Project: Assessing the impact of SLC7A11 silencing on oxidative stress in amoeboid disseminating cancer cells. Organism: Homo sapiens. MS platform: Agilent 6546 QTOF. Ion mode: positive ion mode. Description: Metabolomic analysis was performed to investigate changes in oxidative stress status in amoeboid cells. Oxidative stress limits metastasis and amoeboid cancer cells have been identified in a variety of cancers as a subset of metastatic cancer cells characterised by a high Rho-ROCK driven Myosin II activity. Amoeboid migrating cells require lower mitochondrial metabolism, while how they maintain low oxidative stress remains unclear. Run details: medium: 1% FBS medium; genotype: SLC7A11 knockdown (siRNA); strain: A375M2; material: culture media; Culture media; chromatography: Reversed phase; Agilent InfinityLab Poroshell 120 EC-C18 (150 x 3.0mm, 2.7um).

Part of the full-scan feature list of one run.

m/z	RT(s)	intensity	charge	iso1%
365.133	1189	2.1e4	-	-
1019.602	1189	1.7e4	1	64
225.110	1189	7.3e3	-	-
955.422	1189	6.9e3	-	-
669.413	1190	1.3e4	-	-
519.409	1191	1.4e4	-	-
480.402	1191	8.5e3	1	51
665.440	1191	5.6e3	-	-
593.289	1192	1.0e4	1	33
1149.765	1193	7.4e3	-	-
475.227	1194	2.2e4	1	32
445.252	1194	8.8e3	-	-
399.247	1194	6.6e3	-	-
529.425	1195	1.3e4	-	-
511.190	1195	1.0e4	-	-
